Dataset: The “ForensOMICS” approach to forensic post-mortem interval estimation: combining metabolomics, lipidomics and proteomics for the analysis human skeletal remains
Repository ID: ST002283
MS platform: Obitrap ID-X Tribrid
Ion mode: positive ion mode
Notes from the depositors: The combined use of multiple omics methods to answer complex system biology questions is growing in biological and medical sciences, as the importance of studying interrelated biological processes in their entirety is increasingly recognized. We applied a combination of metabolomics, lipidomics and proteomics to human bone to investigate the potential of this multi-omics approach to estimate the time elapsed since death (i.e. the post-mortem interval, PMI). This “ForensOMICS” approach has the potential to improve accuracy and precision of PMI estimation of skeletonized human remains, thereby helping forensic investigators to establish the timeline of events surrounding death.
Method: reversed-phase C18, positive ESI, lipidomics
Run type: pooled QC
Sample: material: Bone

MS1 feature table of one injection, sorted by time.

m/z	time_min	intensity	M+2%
807.637	8.39	9.6e5	-
968.741	8.39	8.6e5	-
754.657	8.39	7.5e5	-
995.758	8.39	7.4e5	-
850.714	8.39	6.3e5	-
791.661	8.39	5.8e5	-
549.489	8.39	5.4e5	-
712.609	8.39	5.0e5	-
822.646	8.39	4.9e5	-
829.617	8.39	4.9e5	-
369.353	8.40	1.0e6	-
660.558	8.40	9.3e5	-
766.621	8.41	2.0e6	-
510.035	8.41	5.9e5	-
589.482	8.42	9.3e5	-
848.698	8.45	1.2e6	-
928.764	8.45	1.2e6	-
708.579	8.45	1.1e6	-
957.794	8.45	9.8e5	-
584.526	8.45	9.5e5	-
909.625	8.45	8.4e5	-
933.718	8.45	7.8e5	-
734.596	8.45	7.1e5	-
854.670	8.45	6.1e5	-
872.698	8.45	6.1e5	-
1006.790	8.45	5.4e5	-
788.642	8.46	1.3e6	-
966.318	8.46	1.3e6	77
844.668	8.46	6.1e5	-
567.029	8.46	6.0e5	-
856.685	8.46	5.9e5	-
651.792	8.46	5.4e5	-
942.741	8.46	1.4e6	-
651.123	8.46	8.3e5	-
816.674	8.46	7.5e5	-
882.701	8.46	7.3e5	-
843.633	8.46	7.1e5	-
786.594	8.46	5.6e5	-
979.764	8.46	5.5e5	-
643.910	8.46	5.0e5	-
739.629	8.46	4.9e5	-
665.922	8.47	9.9e5	-
554.395	8.47	8.3e5	-
537.678	8.47	6.3e5	-
757.636	8.47	5.0e5	-
615.495	8.48	2.4e6	-
539.720	8.48	7.2e5	-
871.741	8.48	5.2e5	-
728.603	8.50	2.1e6	-
742.621	8.50	8.5e5	-
885.718	8.50	7.5e5	-
627.104	8.50	5.6e5	-
726.626	8.51	2.0e6	-
809.701	8.51	1.3e6	-
769.639	8.51	8.7e5	-
900.732	8.51	5.6e5	-
754.656	8.53	1.8e6	-
759.576	8.53	1.6e6	-
575.505	8.54	2.0e6	-
753.645	8.54	1.4e6	-
792.636	8.54	1.4e6	-
781.674	8.54	1.3e6	-
721.576	8.54	8.1e5	-
493.652	8.54	5.9e5	-
850.678	8.55	1.8e6	-
929.735	8.55	5.1e5	-
642.114	8.56	4.9e5	-
853.730	8.57	2.0e6	-
862.677	8.57	1.6e6	-
793.640	8.57	8.6e5	-
835.717	8.57	8.1e5	-
757.597	8.57	7.6e5	-
982.259	8.57	7.0e5	-
761.655	8.58	1.4e6	-
588.534	8.58	1.3e6	-
983.260	8.58	8.5e5	-
550.555	8.58	7.0e5	-
775.486	8.61	1.6e6	-
619.531	8.61	1.4e6	-
748.611	8.61	1.4e6	-
753.975	8.61	1.2e6	-
628.501	8.61	1.1e6	-
452.396	8.61	1.0e6	-
819.513	8.61	9.0e5	-
628.465	8.61	7.9e5	-
601.472	8.61	7.9e5	-
984.259	8.61	7.1e5	-
685.568	8.61	6.9e5	-
881.118	8.61	6.7e5	-
554.395	8.61	6.4e5	-
933.718	8.61	6.0e5	-
614.450	8.61	6.0e5	-
1052.769	8.62	2.4e6	-
964.717	8.62	2.3e6	26
912.748	8.62	2.3e6	28
1184.847	8.62	2.3e6	-
826.678	8.62	2.1e6	-
858.604	8.62	1.7e6	-
960.823	8.62	1.7e6	-
1009.745	8.62	1.6e6	-
952.736	8.62	1.6e6	-
861.671	8.62	1.6e6	-
916.725	8.62	1.5e6	-
688.522	8.62	1.5e6	-
1141.825	8.62	1.5e6	-
1097.798	8.62	1.4e6	-
852.692	8.62	1.4e6	-
776.641	8.62	1.4e6	-
831.696	8.62	1.3e6	-
744.652	8.62	1.3e6	-
980.776	8.62	1.2e6	-
659.515	8.62	1.2e6	-
774.625	8.62	1.1e6	-
598.087	8.62	9.3e5	-
737.614	8.62	9.1e5	-
557.446	8.62	7.6e5	-
900.733	8.62	7.1e5	-
747.569	8.62	7.0e5	-
884.711	8.62	6.1e5	-
900.698	8.62	5.5e5	-
810.677	8.63	1.3e6	-
871.742	8.63	9.5e5	-
709.949	8.63	9.5e5	-
408.370	8.65	6.1e5	-
527.436	8.66	1.2e6	-
703.541	8.66	1.1e6	-
483.410	8.66	9.5e5	-
819.512	8.66	8.1e5	-
637.116	8.66	7.1e5	-
496.386	8.66	7.0e5	-
552.688	8.66	6.6e5	-
726.625	8.66	5.5e5	-
843.585	8.67	2.2e6	-
778.549	8.67	2.2e6	-
901.627	8.67	2.1e6	-
491.376	8.67	2.1e6	-
746.565	8.67	2.0e6	-
568.402	8.67	1.4e6	-
592.568	8.67	1.3e6	-
583.077	8.67	1.3e6	-
622.441	8.67	1.2e6	-
887.611	8.67	1.2e6	-
540.449	8.67	1.1e6	-
843.633	8.67	1.0e6	-
668.985	8.67	9.6e5	-
811.607	8.67	9.0e5	-
594.948	8.67	7.9e5	-
564.360	8.67	6.9e5	-
612.506	8.67	6.2e5	-
618.584	8.67	6.1e5	-
641.779	8.67	5.9e5	-
832.637	8.68	2.4e6	-
892.725	8.68	2.3e6	-
468.391	8.68	2.1e6	-
901.713	8.68	1.9e6	-
644.496	8.68	1.9e6	-
809.701	8.68	1.8e6	-
800.562	8.68	1.8e6	-
790.590	8.68	1.8e6	-
869.726	8.68	1.8e6	-
929.743	8.68	1.7e6	-
923.640	8.68	1.7e6	-
909.718	8.68	1.6e6	-
921.689	8.68	1.5e6	-
994.756	8.68	1.5e6	-
700.560	8.68	1.3e6	-
616.961	8.68	1.3e6	-
970.822	8.68	1.2e6	-
776.574	8.68	1.1e6	-
713.011	8.68	1.0e6	-
523.003	8.68	1.0e6	-
834.616	8.68	9.6e5	-
624.959	8.68	8.4e5	-
508.327	8.68	8.3e5	-
567.029	8.68	7.8e5	-
666.133	8.68	7.7e5	-
646.972	8.68	7.5e5	-
537.678	8.68	7.3e5	-
869.649	8.68	6.8e5	-
422.386	8.68	6.7e5	-
801.064	8.68	6.5e5	-
672.491	8.68	5.4e5	-
897.679	8.68	5.4e5	-
716.518	8.68	5.1e5	-
378.360	8.68	5.1e5	-
493.652	8.69	1.1e6	-
581.704	8.69	6.0e5	-
442.339	8.70	5.4e5	-
876.663	8.71	2.3e6	-
958.808	8.71	2.3e6	-
928.731	8.71	2.3e6	-
607.431	8.71	2.0e6	-
636.782	8.71	1.9e6	-
684.564	8.71	1.6e6	-
802.657	8.71	1.3e6	-
748.621	8.71	1.2e6	-
859.105	8.71	9.5e5	-
757.038	8.71	8.4e5	-
978.759	8.71	8.0e5	-
627.104	8.71	7.2e5	-
830.688	8.71	7.0e5	-
910.732	8.72	2.1e6	-
724.610	8.72	1.8e6	-
793.067	8.72	1.7e6	-
934.734	8.72	1.6e6	-
553.727	8.72	1.6e6	-
971.758	8.72	1.5e6	-
899.696	8.72	1.4e6	-
571.462	8.72	1.3e6	-
712.574	8.72	1.3e6	-
578.415	8.72	1.3e6	-
640.537	8.72	1.2e6	-
770.651	8.72	1.1e6	-
961.754	8.72	8.5e5	-
602.945	8.72	6.2e5	-
539.720	8.72	5.8e5	-
763.629	8.72	5.7e5	-
549.064	8.74	1.4e6	-
989.786	8.74	1.1e6	-
836.718	8.74	9.2e5	-
979.763	8.74	6.3e5	-
567.363	8.74	5.8e5	-
452.360	8.74	5.7e5	-
519.713	8.74	5.5e5	-
959.811	8.77	2.2e6	-
988.782	8.77	2.1e6	-
945.652	8.77	1.8e6	-
960.751	8.77	1.5e6	-
1038.780	8.77	1.5e6	-
967.665	8.77	1.5e6	-
732.548	8.77	1.4e6	-
801.623	8.77	1.4e6	-
910.125	8.77	1.4e6	-
584.475	8.77	1.2e6	-
672.527	8.77	1.2e6	-
866.602	8.77	1.2e6	-
828.676	8.77	1.2e6	-
853.696	8.77	1.1e6	-
917.725	8.77	1.1e6	-
775.988	8.77	1.1e6	-
827.682	8.77	1.0e6	-
900.734	8.77	1.0e6	-
656.532	8.77	1.0e6	-
932.139	8.77	9.8e5	-
996.777	8.77	9.5e5	-
584.438	8.77	9.4e5	-
738.590	8.77	9.0e5	-
685.567	8.77	7.8e5	-
666.468	8.77	7.7e5	-
598.421	8.77	7.6e5	-
408.370	8.77	7.5e5	-
662.573	8.77	7.4e5	-
1004.777	8.77	7.2e5	-
552.485	8.77	6.9e5	-
629.471	8.77	6.8e5	-
564.360	8.77	6.8e5	-
510.035	8.77	6.8e5	-
717.524	8.77	6.7e5	-
627.438	8.77	6.4e5	-
731.544	8.77	6.2e5	-
749.541	8.77	5.7e5	-
914.710	8.77	5.4e5	-
569.071	8.80	6.3e5	-
363.312	8.80	6.0e5	-
658.476	8.80	5.5e5	-
642.114	8.80	5.0e5	-
680.808	8.81	5.7e5	-
936.823	8.82	9.4e5	-
805.676	8.82	9.1e5	-
825.623	8.82	8.2e5	-
478.977	8.82	7.0e5	-
820.014	8.82	5.8e5	-
620.599	8.82	5.5e5	-
742.620	8.82	4.9e5	-
469.394	8.82	4.8e5	-
776.642	8.82	1.4e6	-
740.604	8.82	7.7e5	-
760.579	8.82	5.3e5	-
612.428	8.83	8.3e5	-
726.626	8.83	7.0e5	-
924.699	8.83	5.6e5	-
524.376	8.84	1.6e6	-
741.644	8.84	1.5e6	-
568.568	8.84	1.2e6	-
666.133	8.84	8.3e5	-
600.537	8.84	8.1e5	-
717.564	8.84	5.0e5	-
943.736	8.85	9.2e5	-
712.610	8.87	2.3e6	-
583.412	8.87	1.2e6	-
369.353	8.87	9.4e5	-
972.738	8.88	1.9e6	-
963.844	8.88	6.5e5	-
844.704	8.88	4.9e5	-
565.568	8.89	1.5e6	-
610.626	8.89	7.8e5	-
926.756	8.89	6.2e5	-
832.670	8.89	5.0e5	-
743.582	8.91	2.1e6	-
742.621	8.91	6.8e5	-
584.562	8.92	1.8e6	-
744.585	8.92	1.7e6	-
946.721	8.92	1.6e6	-
609.484	8.92	9.8e5	-
826.711	8.92	7.4e5	-
506.394	8.92	5.5e5	-
926.795	8.92	5.4e5	-
943.723	8.92	5.0e5	-
561.487	8.93	7.8e5	-
828.642	8.93	5.3e5	-
829.653	8.94	5.6e5	-
881.686	8.96	1.2e6	-
810.683	8.96	9.6e5	-
956.765	8.96	9.1e5	-
802.658	8.96	8.4e5	-
1040.338	8.96	7.7e5	90
968.168	8.96	7.4e5	-
798.001	8.96	6.2e5	-
726.626	8.96	6.1e5	-
906.699	8.96	5.7e5	-
760.580	8.96	5.7e5	-
830.689	8.96	5.6e5	-
564.360	8.96	5.4e5	-
897.680	8.96	5.3e5	-
672.492	8.96	4.9e5	-
827.638	8.96	1.3e6	-
923.695	8.96	1.2e6	-
1170.859	8.96	1.0e6	-
855.670	8.96	9.0e5	-
745.589	8.96	8.9e5	-
844.706	8.96	8.4e5	-
853.653	8.96	7.7e5	-
825.623	8.96	6.4e5	-
696.579	8.97	5.9e5	-
583.412	8.98	1.1e6	-
903.656	8.98	7.7e5	-
882.691	9.00	6.0e5	-
1184.847	9.01	2.1e6	-
907.702	9.01	1.2e6	-
1082.806	9.01	9.8e5	-
929.762	9.01	7.6e5	-
841.525	9.01	7.1e5	-
826.677	9.01	6.6e5	-
1142.828	9.01	5.2e5	-
1006.792	9.01	4.8e5	-
914.762	9.02	1.0e6	-
855.746	9.02	8.5e5	-
523.003	9.02	7.7e5	-
569.071	9.02	6.9e5	-
878.643	9.02	6.6e5	-
608.099	9.02	6.2e5	-
933.719	9.02	5.8e5	-
672.528	9.02	5.8e5	-
665.923	9.02	5.7e5	-
651.791	9.02	5.1e5	-
568.480	9.02	5.0e5	-
862.674	9.02	4.9e5	-
798.681	9.03	2.1e6	-
710.595	9.03	1.8e6	-
736.611	9.03	1.4e6	-
910.772	9.03	1.1e6	-
957.790	9.03	8.9e5	-
469.363	9.03	8.6e5	-
728.641	9.03	8.5e5	-
509.700	9.03	7.2e5	-
834.719	9.03	6.8e5	-
936.787	9.03	6.3e5	-
747.568	9.03	6.1e5	-
864.693	9.03	5.8e5	-
645.499	9.03	4.9e5	-
823.076	9.03	4.9e5	-
795.612	9.04	1.8e6	-
839.706	9.04	8.4e5	-
852.692	9.04	7.8e5	-
762.627	9.04	7.4e5	-
742.621	9.04	7.0e5	-
775.606	9.04	6.6e5	-
761.591	9.04	6.6e5	-
936.825	9.04	6.5e5	-
1058.278	9.04	6.4e5	-
634.615	9.04	6.2e5	-
741.645	9.07	9.9e5	-
552.688	9.07	5.4e5	-
881.762	9.08	2.1e6	-
962.839	9.08	1.2e6	-
798.001	9.08	8.6e5	-
768.671	9.08	8.6e5	-
799.607	9.08	7.8e5	-
779.051	9.08	6.9e5	-
760.616	9.08	6.3e5	-
863.538	9.08	5.7e5	-
506.394	9.08	5.2e5	-
627.438	9.08	5.2e5	-
519.044	9.09	1.5e6	-
956.789	9.09	8.9e5	-
952.733	9.09	6.1e5	-
538.012	9.09	6.1e5	-
637.116	9.09	6.1e5	-
875.717	9.10	1.8e6	-
967.665	9.10	7.4e5	-
